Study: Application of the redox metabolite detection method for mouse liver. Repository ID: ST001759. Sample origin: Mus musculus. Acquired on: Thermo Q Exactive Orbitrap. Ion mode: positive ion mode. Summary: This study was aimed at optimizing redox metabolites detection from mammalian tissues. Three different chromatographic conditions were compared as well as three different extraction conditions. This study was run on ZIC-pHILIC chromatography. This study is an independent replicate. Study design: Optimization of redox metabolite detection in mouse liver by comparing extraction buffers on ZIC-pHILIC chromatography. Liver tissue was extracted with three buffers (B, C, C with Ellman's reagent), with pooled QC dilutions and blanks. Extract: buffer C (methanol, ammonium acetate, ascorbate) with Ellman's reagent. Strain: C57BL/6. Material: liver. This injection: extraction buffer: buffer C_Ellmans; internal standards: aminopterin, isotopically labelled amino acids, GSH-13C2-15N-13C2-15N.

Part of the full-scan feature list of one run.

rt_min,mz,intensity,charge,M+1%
9.39,74.096,7.8e6,-,-
9.39,169.058,8.0e5,-,-
9.39,537.042,3.7e5,1,21
9.39,686.097,3.0e5,1,27
9.46,758.569,7.2e5,1,46
9.46,118.086,6.8e5,-,-
9.46,806.569,5.4e5,-,-
9.46,760.583,3.0e5,-,-
9.49,342.139,5.1e5,-,-
9.49,364.121,3.1e5,-,-
9.49,162.112,3.1e5,-,-
9.51,90.055,9.6e5,1,5
9.56,148.060,5.5e6,-,-
9.56,355.068,4.4e6,1,12
9.56,371.042,6.5e5,-,-
9.56,377.050,4.4e5,1,12
9.59,74.097,7.2e6,-,-
9.59,194.058,6.5e5,1,7
9.64,104.071,1.1e6,1,4
9.66,148.060,1.4e7,1,6
9.66,152.049,3.3e5,-,-
9.69,106.050,5.1e5,-,-
9.71,102.055,4.6e5,-,-
9.74,222.079,1.4e6,1,9
9.74,76.039,3.1e5,-,-
9.74,205.053,2.6e5,-,-
9.76,216.063,1.2e6,1,6
9.76,114.091,7.1e5,-,-
9.76,425.044,2.8e5,-,-
9.76,547.080,2.7e5,1,34
9.79,527.051,2.3e6,1,19
9.79,249.108,5.9e5,1,12
9.79,118.061,3.6e5,-,-
9.81,399.144,6.9e6,1,15
9.81,206.055,5.2e5,-,-
9.81,184.063,4.9e5,-,-
9.84,505.069,3.9e7,1,20
9.84,560.078,2.7e6,1,17
9.84,306.075,9.9e5,1,11
9.84,688.134,9.3e5,1,24
9.84,184.081,4.5e5,-,-
9.84,185.071,2.7e5,-,-
9.86,114.091,8.0e5,-,-
9.86,298.096,3.7e5,1,10
9.86,367.139,3.6e5,1,13
9.89,184.073,8.1e7,1,5
9.89,262.050,1.9e6,1,3
9.89,159.076,1.4e6,1,6
9.89,162.076,7.4e5,1,7
9.89,134.045,5.6e5,-,-
9.89,144.065,2.7e5,-,-
9.91,176.103,1.6e6,1,8
9.91,448.048,1.2e6,1,20
9.91,378.068,2.9e5,-,-
9.94,98.984,1.9e6,-,-
9.94,140.011,2.9e5,-,-
9.96,173.021,8.1e6,1,4
9.96,333.140,1.3e6,1,13
9.96,345.034,8.0e5,1,6
9.96,306.129,5.5e5,1,13
9.99,195.003,2.1e6,1,3
9.99,164.074,4.4e5,1,8
9.99,218.079,4.1e5,-,-
9.99,367.016,3.2e5,-,-
9.99,250.998,3.0e5,-,-
10.01,428.036,4.1e6,1,11
10.01,218.150,2.7e5,-,-
10.05,497.057,3.9e5,1,12
10.05,450.019,3.3e5,1,11
10.12,74.096,6.1e6,-,-
10.12,325.043,3.4e6,1,10
10.12,249.063,2.8e5,-,-
10.16,205.082,4.6e6,1,8
10.16,489.115,2.5e6,1,15
10.16,608.089,1.7e6,1,19
10.16,204.087,9.3e5,-,-
10.16,347.025,6.7e5,1,9
10.16,630.070,5.4e5,1,19
10.16,276.119,3.6e5,1,12
10.16,138.055,3.3e5,-,-
10.16,544.458,3.2e5,-,-
10.19,166.071,8.1e5,1,5
10.23,176.067,1.1e6,1,6
10.23,357.122,2.8e5,-,-
10.34,74.097,5.1e6,-,-
10.34,175.083,8.0e5,1,6
10.41,74.097,4.7e6,-,-
10.41,349.054,2.7e6,1,10
10.41,137.046,1.0e6,1,5
10.41,371.036,9.8e5,1,9
10.45,277.139,1.1e6,1,13
10.45,342.139,3.1e5,-,-
10.56,74.096,4.4e6,-,-
10.60,142.026,7.1e5,-,-
10.60,324.059,3.6e5,1,16
10.63,142.948,4.3e5,-,-
10.63,374.129,4.0e5,-,-
10.67,283.019,7.4e5,1,6
10.67,379.084,4.8e5,1,14
10.71,335.073,3.1e5,1,11
